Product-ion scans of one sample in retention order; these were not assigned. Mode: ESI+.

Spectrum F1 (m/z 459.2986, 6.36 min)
116.9089|0.141;133.9773|0.123;158.0320|0.086;175.0248|1.000;329.3538|0.043;391.0873|0.044;401.1473|0.361

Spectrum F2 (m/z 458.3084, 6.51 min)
114.9917|0.158;131.9817|0.083;132.9655|0.034;155.9703|0.094;157.0445|0.031;172.9402|1.000;173.9536|0.327;352.3757|0.034;373.0971|0.035;389.8776|0.035;397.9850|0.041;399.2741|0.095;400.2063|0.514;402.2734|0.031;439.8983|0.042;441.0578|0.066

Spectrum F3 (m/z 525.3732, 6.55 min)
184.1310|0.187;184.9983|0.074;311.9834|0.333;325.3715|0.039;441.5426|0.045;456.6977|0.175;457.4046|0.050;479.1377|0.045;506.7326|0.098;507.3807|1.000;508.2165|0.168;516.7764|0.030

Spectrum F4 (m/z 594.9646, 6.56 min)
157.1315|0.048;203.2209|0.045;256.1459|0.067;311.2878|0.114;357.1387|0.050;453.3738|0.884;483.0825|0.139;506.4948|0.071;521.2214|0.058;526.9719|0.131;548.7252|0.088;549.2335|0.055;559.5108|0.052;563.0468|0.048;575.1343|0.043;576.3491|0.105;577.1984|1.000;578.1334|0.057

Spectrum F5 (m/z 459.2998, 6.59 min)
116.9381|0.107;133.8784|0.102;157.9899|0.080;173.0101|0.045;173.9723|0.045;174.9362|1.000;329.2008|0.050;401.2227|0.386;412.9864|0.038

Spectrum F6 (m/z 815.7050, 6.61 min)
184.0128|0.813;417.3227|0.152;461.0000|0.055;556.1818|0.067;591.6364|0.064;610.0909|0.066;665.7620|0.195;674.5040|0.129;706.5875|0.123;755.4546|0.078;757.1905|0.258;768.5455|0.084;770.4081|0.121;772.0450|0.137;797.4675|1.000;798.3636|0.063;803.3200|0.126

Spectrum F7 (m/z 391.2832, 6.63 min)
112.9928|0.220;148.9165|1.000;167.0259|0.260;260.2633|0.131;260.8699|0.076;278.9479|0.417;373.0215|0.049

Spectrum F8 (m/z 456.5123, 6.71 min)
131.9237|0.118;156.0079|0.057;173.0215|1.000;268.9042|0.067;325.2646|0.143;326.2521|0.037;326.9198|0.141;328.6849|0.042;330.2882|0.073;381.3675|0.183;382.8907|0.111;388.0354|0.087;395.9673|0.141;397.3821|0.082;398.2387|0.112;399.2073|0.488;438.4186|0.049;439.1380|0.082

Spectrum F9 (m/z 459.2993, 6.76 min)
116.9748|0.126;134.0040|0.147;157.9770|0.147;172.9829|0.080;174.0548|0.045;174.9249|1.000;329.2805|0.034;390.9582|0.039;400.2806|0.036;401.3149|0.470;441.2992|0.046

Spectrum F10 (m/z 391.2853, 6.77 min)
113.1093|0.220;149.0158|1.000;166.9896|0.305;258.9192|0.030;260.2631|0.171;260.9171|0.122;264.2690|0.035;279.0257|0.489;285.1387|0.032;322.7872|0.079;331.9115|0.031;345.0677|0.062;373.0709|0.158;376.8289|0.044

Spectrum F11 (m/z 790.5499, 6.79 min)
184.1344|0.038;605.5880|1.000;616.3124|0.053;629.0275|0.139;701.1330|0.051;722.0052|0.095;743.6506|0.115;746.8530|0.046;772.0854|0.075;772.5931|0.158;773.4999|0.164

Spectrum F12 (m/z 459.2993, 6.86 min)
116.8719|0.156;133.9852|0.149;157.9484|0.145;173.0470|0.074;173.9776|0.061;174.9328|1.000;390.9393|0.056;401.2656|0.487

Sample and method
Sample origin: Mus musculus
Instrument: LTQ-FT Thermo Scientific
Sample: method: TG positive mode LC-MS, LTQ ion trap; genotype: wild type; treatment: fasted, normal chow diet; material: hepatocyte lipid droplets
Study: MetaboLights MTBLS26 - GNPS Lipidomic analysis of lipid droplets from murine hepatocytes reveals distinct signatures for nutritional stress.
